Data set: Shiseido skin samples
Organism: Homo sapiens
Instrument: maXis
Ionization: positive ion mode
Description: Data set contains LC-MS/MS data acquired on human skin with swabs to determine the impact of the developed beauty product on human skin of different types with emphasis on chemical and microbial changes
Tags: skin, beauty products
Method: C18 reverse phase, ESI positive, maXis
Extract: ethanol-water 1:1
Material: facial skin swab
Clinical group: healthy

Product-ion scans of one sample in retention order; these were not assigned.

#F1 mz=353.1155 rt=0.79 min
115.011[8]
116.080[6]
133.018[7]
191.061[7]
208.928[4]
209.069[8]
219.056[37]
237.066[59]
237.105[4]
247.090[6]
255.046[7]
263.080[16]
267.103[6]
270.990[6]
305.104[7]
307.106[100]
307.140[28]
308.110[13]

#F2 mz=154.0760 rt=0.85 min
81.018[5]
87.028[9]
87.872[1]
93.034[11]
104.027[8]
112.993[7]
115.007[13]
121.029[12]
125.055[7]
131.973[9]
134.988[5]
136.101[6]
142.052[9]
145.051[11]
151.027[7]
154.075[100]

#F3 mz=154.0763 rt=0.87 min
96.029[4]
105.040[11]
114.045[7]
118.110[3]
119.035[4]
125.001[4]
125.054[4]
132.049[2]
133.172[1]
134.058[2]
135.944[2]
136.105[5]
137.109[3]
141.048[3]
151.022[2]
154.075[100]

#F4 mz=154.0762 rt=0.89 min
96.036[4]
105.041[14]
106.991[2]
114.045[5]
115.006[2]
117.092[3]
117.931[2]
118.094[4]
125.008[2]
131.972[2]
132.044[5]
133.017[2]
133.042[1]
135.097[3]
137.104[2]
138.107[3]
142.047[2]
154.076[100]

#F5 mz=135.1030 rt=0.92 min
117.091[100]
135.105[66]

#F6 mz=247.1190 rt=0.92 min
86.097[76]
104.052[78]
115.048[82]
132.105[100]
181.100[71]
184.090[66]
201.124[71]
205.066[74]
219.021[81]
221.084[58]
228.961[47]

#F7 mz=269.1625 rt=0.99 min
101.060[16]
102.064[22]
117.088[33]
118.095[15]
135.102[100]
136.115[11]
145.085[24]
163.101[15]
195.122[14]
198.930[13]
207.034[8]
223.122[14]
225.137[26]
234.948[35]
241.064[13]
251.040[12]
252.148[10]
269.166[23]

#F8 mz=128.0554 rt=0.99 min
96.034[41]
105.041[100]
108.992[31]
114.044[37]
117.048[51]

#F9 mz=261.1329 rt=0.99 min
112.991[5]
116.109[9]
129.074[7]
157.078[6]
186.936[8]
191.058[26]
204.005[5]
207.059[13]
209.063[2]
210.063[8]
217.058[6]
219.054[13]
225.122[8]
237.065[12]
238.066[5]
243.143[12]
261.132[100]

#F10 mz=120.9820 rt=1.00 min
84.959[69]
85.094[9]
97.029[27]
102.970[100]
105.071[26]
105.944[4]

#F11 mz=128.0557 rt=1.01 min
80.993[51]
96.994[68]
105.040[100]
114.043[92]

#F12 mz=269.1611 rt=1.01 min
101.062[27]
112.077[16]
117.079[12]
117.093[14]
133.088[17]
135.104[34]
163.098[7]
185.905[15]
189.044[28]
214.919[16]
216.938[10]
221.934[13]
227.037[13]
233.234[12]
234.961[11]
269.160[100]

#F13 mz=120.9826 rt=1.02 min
84.960[100]
102.055[13]
102.971[38]
105.072[28]
120.981[47]

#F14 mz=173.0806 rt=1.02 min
125.055[10]
131.931[11]
133.019[16]
139.114[9]
146.044[11]
153.058[11]
154.073[40]
154.958[14]
155.020[12]
156.963[6]
173.079[100]

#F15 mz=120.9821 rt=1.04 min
79.020[15]
84.961[100]
97.025[3]
102.971[35]
120.979[52]

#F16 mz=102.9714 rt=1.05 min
84.961[100]
88.519[13]
99.023[26]

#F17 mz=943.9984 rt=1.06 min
98.112[2]
157.082[7]
358.923[10]
444.838[6]
615.790[4]
616.895[5]
623.722[5]
639.980[6]
657.724[6]
698.400[2]
751.955[4]
759.754[4]
766.397[7]
816.752[4]
875.652[7]
899.541[4]
943.993[100]

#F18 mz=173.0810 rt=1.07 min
113.964[14]
128.078[16]
133.984[17]
142.030[18]
150.019[10]
154.055[18]
154.074[31]
155.112[13]
164.963[14]
173.077[100]

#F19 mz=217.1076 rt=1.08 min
115.015[4]
120.081[4]
157.085[4]
167.021[5]
173.082[5]
176.980[3]
193.053[4]
207.065[4]
209.068[1]
215.141[4]
217.105[100]

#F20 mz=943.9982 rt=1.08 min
263.249[2]
426.855[4]
514.744[4]
546.781[7]
702.750[10]
778.413[5]
808.900[7]
943.994[100]

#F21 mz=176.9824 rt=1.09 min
97.969[72]
113.966[63]
118.031[97]
157.959[65]
158.963[52]
159.969[63]
176.979[100]

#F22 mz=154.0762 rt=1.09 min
95.026[72]
97.030[93]
110.033[100]
114.047[92]
115.006[52]
125.004[73]
126.998[54]
134.056[98]
135.947[54]
141.045[60]
144.025[99]

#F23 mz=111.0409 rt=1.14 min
79.019[52]
88.021[100]
97.030[43]

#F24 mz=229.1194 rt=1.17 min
86.098[31]
112.115[31]
116.063[23]
118.089[22]
129.051[35]
140.107[24]
142.058[37]
144.081[17]
155.108[7]
157.084[39]
183.111[24]
184.124[27]
195.944[7]
209.064[19]
229.122[100]

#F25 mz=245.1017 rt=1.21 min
141.100[2]
159.092[10]
167.030[7]
184.134[8]
192.804[2]
216.877[9]
226.147[13]
228.958[2]
229.218[11]
230.122[7]
245.102[100]

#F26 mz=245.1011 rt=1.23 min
118.085[12]
134.032[10]
186.051[8]
192.945[21]
198.149[13]
225.943[6]
227.941[8]
245.104[100]

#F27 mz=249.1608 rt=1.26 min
188.949[12]
193.095[9]
207.129[10]
232.968[3]
249.159[100]

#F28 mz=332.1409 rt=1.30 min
149.057[44]
151.026[30]
187.108[33]
191.061[33]
200.134[41]
219.058[34]
235.026[30]
237.060[100]
238.064[34]
260.150[50]
261.822[35]
276.904[35]
277.913[33]
285.082[33]
303.185[33]
313.177[35]
314.938[31]
321.187[29]

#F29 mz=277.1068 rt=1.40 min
165.051[10]
173.049[10]
206.037[15]
207.059[16]
237.075[34]
248.940[13]
252.973[22]
260.027[8]
260.081[17]
275.130[19]
277.106[100]

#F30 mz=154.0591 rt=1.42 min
101.985[8]
109.103[7]
112.992[10]
116.000[11]
125.005[21]
131.972[27]
132.046[27]
136.080[22]
137.079[24]
154.057[100]

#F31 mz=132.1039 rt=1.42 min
86.099[43]
113.064[18]
113.962[17]
132.103[100]

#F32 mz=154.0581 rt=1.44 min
106.991[9]
112.988[7]
113.964[9]
115.968[16]
118.944[10]
132.043[56]
134.968[7]
136.074[45]
137.011[2]
141.051[10]
142.059[12]
154.057[100]

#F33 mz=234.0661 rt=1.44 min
97.993[13]
101.063[25]
165.091[35]
177.008[14]
207.027[20]
215.060[20]
216.000[16]
216.052[22]
232.086[8]
234.062[100]

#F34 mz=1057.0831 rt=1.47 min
136.074[12]
752.629[3]
816.796[3]
898.084[5]
943.898[6]
943.999[100]
944.104[7]
944.997[13]
945.041[11]
946.029[3]
949.586[5]
972.604[4]
1006.938[3]
1037.966[2]

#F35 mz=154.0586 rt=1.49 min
114.088[9]
119.035[8]
125.984[11]
132.044[16]
136.073[10]
141.046[11]
143.010[8]
145.053[9]
154.059[100]

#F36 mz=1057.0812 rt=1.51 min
677.964[6]
712.801[12]
751.932[5]
778.699[11]
825.715[11]
848.835[7]
932.898[13]
943.989[100]
944.993[23]
968.557[7]
1009.939[8]

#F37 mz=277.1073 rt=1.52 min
136.073[11]
194.914[7]
212.920[9]
216.948[11]
225.992[3]
230.922[8]
234.946[16]
237.031[9]
248.938[16]
252.252[8]
266.048[14]
266.796[5]
266.953[7]
275.104[9]
277.105[100]

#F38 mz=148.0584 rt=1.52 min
103.023[5]
115.002[18]
133.014[22]
139.053[100]
141.106[14]
148.058[26]

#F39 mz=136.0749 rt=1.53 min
103.021[27]
104.029[29]
113.962[22]
117.037[36]
136.074[100]

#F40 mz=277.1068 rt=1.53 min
178.900[5]
181.041[9]
198.939[13]
218.100[9]
219.860[6]
221.066[10]
231.021[7]
233.801[6]
240.004[4]
242.921[10]
247.946[12]
251.198[8]
252.971[11]
267.112[3]
268.980[3]
277.106[100]

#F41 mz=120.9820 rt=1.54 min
79.018[28]
84.959[100]
102.970[91]
120.982[87]

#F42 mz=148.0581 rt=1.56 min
84.959[11]
117.047[34]
120.984[18]
126.049[39]
139.051[79]
148.059[100]

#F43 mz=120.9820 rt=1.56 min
84.959[100]
85.960[5]
86.119[22]
88.021[51]
102.971[94]
103.971[30]
120.981[92]

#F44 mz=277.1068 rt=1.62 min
144.084[9]
189.044[10]
193.966[13]
195.905[9]
198.963[6]
207.049[11]
209.072[8]
212.919[13]
213.004[2]
217.940[5]
218.939[6]
234.950[16]
251.929[10]
252.961[10]
257.969[13]
258.928[8]
261.107[8]
277.105[100]

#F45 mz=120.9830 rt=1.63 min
84.959[12]
102.971[100]
104.009[8]
120.981[42]

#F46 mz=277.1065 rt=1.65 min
191.060[14]
194.911[9]
201.043[9]
205.014[13]
212.168[8]
248.947[8]
251.075[14]
257.249[9]
258.914[8]
264.949[12]
277.104[100]

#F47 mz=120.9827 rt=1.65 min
84.013[9]
84.961[100]
88.022[14]
97.026[19]
102.971[99]
110.999[6]

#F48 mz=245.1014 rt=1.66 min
164.986[9]
184.106[14]
210.042[10]
227.958[4]
243.149[10]
245.103[100]

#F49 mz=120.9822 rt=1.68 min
84.960[100]
100.030[14]
102.972[61]
120.981[46]

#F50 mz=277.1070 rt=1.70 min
163.015[4]
184.236[1]
196.905[4]
215.060[3]
216.938[10]
230.928[7]
232.933[4]
233.070[4]
248.947[11]
250.943[5]
251.083[5]
252.967[7]
266.951[12]
277.106[100]

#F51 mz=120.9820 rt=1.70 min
84.960[100]
102.971[8]
102.985[6]
120.980[35]

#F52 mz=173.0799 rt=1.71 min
124.975[100]
136.934[66]
142.985[72]
154.052[88]

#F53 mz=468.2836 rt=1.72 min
116.067[8]
140.109[12]
165.005[8]
230.139[100]
231.141[8]
231.171[63]
233.175[8]
239.209[6]
275.868[11]
337.198[8]
338.193[9]
352.884[11]
354.803[7]
412.878[11]
434.869[7]
437.022[7]
448.861[8]
468.282[15]

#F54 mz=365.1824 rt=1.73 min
232.176[10]
234.924[10]
242.936[11]
249.238[9]
277.094[8]
303.142[5]
315.968[10]
334.885[8]
346.137[8]
347.171[8]
365.179[100]

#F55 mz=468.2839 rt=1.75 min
95.086[26]
180.030[13]
230.139[100]
231.173[44]
239.149[23]
239.197[9]
260.065[10]
292.904[10]
293.118[9]
299.835[12]
396.853[12]
399.063[12]
405.058[14]
412.874[11]
424.652[11]
429.888[12]
445.309[12]
468.277[14]

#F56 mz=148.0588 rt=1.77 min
88.952[16]
118.025[3]
130.004[14]
139.053[100]
144.004[20]
148.058[63]

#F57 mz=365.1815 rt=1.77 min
109.950[1]
159.118[10]
233.066[6]
235.047[8]
235.114[2]
240.031[6]
241.939[6]
279.079[9]
295.100[7]
311.175[5]
318.154[7]
324.233[6]
327.193[6]
341.189[5]
362.305[1]
363.169[7]
365.179[100]

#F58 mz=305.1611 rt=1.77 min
166.083[100]
167.068[98]
251.910[92]
263.084[66]
283.106[36]
303.077[71]

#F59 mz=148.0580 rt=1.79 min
126.042[47]
130.908[17]
131.073[17]
134.028[33]
138.993[23]
139.054[100]
139.120[4]
148.058[82]

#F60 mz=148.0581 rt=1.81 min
122.111[16]
126.043[21]
129.976[9]
139.052[100]
148.058[35]

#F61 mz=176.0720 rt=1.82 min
88.981[10]
98.980[10]
123.036[8]
125.001[13]
125.987[13]
132.048[13]
136.072[7]
140.961[8]
154.052[29]
156.963[9]
158.006[17]
158.968[11]
176.070[100]

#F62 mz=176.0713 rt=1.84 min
97.004[8]
106.991[15]
120.092[4]
133.977[5]
154.057[28]
155.060[7]
156.973[7]
157.983[5]
158.029[7]
158.968[9]
159.983[7]
169.997[6]
176.070[100]

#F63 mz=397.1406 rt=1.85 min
157.084[3]
175.023[4]
182.071[3]
190.051[5]
219.022[3]
219.050[12]
263.082[8]
264.087[3]
273.922[4]
278.152[3]
289.097[3]
307.111[15]
309.118[4]
351.133[100]
351.207[4]
352.136[16]
361.195[3]
372.928[3]

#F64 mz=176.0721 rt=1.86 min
115.972[4]
120.957[2]
125.007[4]
132.044[5]
136.079[8]
141.043[8]
149.013[4]
154.057[25]
156.883[2]
156.988[5]
158.059[3]
159.967[1]
160.008[4]
176.072[100]

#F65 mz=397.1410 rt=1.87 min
171.032[3]
189.046[6]
190.049[3]
198.072[4]
207.049[5]
219.054[12]
230.163[3]
237.058[5]
263.081[15]
264.081[3]
281.104[3]
302.885[4]
307.108[10]
334.123[3]
351.133[100]
352.138[24]
375.956[5]
377.901[4]

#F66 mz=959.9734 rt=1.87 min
402.114[11]
447.056[15]
451.918[5]
507.501[12]
510.274[2]
511.422[4]
622.884[12]
678.943[6]
739.429[18]
744.701[10]
746.739[14]
810.185[10]
954.660[3]
957.973[14]
958.054[7]
959.965[100]

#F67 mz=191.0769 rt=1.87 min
84.960[42]
125.044[20]
143.996[100]
151.035[50]
156.961[30]
160.057[50]
162.990[38]
163.031[30]
167.950[62]

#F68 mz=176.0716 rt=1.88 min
105.052[2]
106.993[2]
119.036[2]
128.087[1]
132.042[4]
133.975[1]
137.015[1]
146.942[1]
154.059[12]
158.005[4]
163.029[1]
176.070[100]

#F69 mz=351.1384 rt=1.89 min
171.108[7]
182.085[16]
200.151[22]
202.114[10]
219.079[16]
263.081[19]
274.060[15]
285.992[13]
304.959[20]
307.110[10]
317.059[16]
332.894[18]
333.034[13]
334.924[11]
347.862[10]
349.195[8]
349.230[16]
351.141[100]

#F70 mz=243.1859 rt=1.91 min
99.971[45]
101.026[43]
102.053[17]
102.091[100]
123.116[53]
125.104[22]
128.102[53]
175.864[17]
176.072[44]
184.171[45]
193.134[47]
202.108[97]
219.079[51]
221.136[47]
225.125[36]

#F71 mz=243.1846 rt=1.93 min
102.092[100]
108.948[30]
123.070[14]
123.121[31]
176.069[37]
191.025[15]
193.133[43]
202.148[26]
231.106[9]

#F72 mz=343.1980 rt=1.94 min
95.050[8]
101.059[11]
104.052[9]
107.070[11]
119.072[9]
145.088[9]
158.084[9]
176.075[13]
219.121[8]
281.165[10]
282.165[8]
300.917[8]
317.190[6]
326.165[5]
327.212[13]
343.198[100]

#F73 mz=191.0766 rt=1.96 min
101.056[8]
125.986[13]
132.045[12]
137.095[11]
138.042[16]
143.994[29]
144.102[11]
145.052[19]
148.970[10]
160.058[61]
162.013[12]
175.028[19]
181.040[11]
191.076[100]

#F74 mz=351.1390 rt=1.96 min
127.040[8]
166.086[6]
183.081[8]
237.065[4]
247.088[7]
252.066[8]
263.075[6]
283.053[5]
285.889[6]
292.088[6]
303.209[8]
307.103[11]
314.884[7]
317.122[7]
322.925[5]
331.215[6]
349.193[17]
351.142[100]
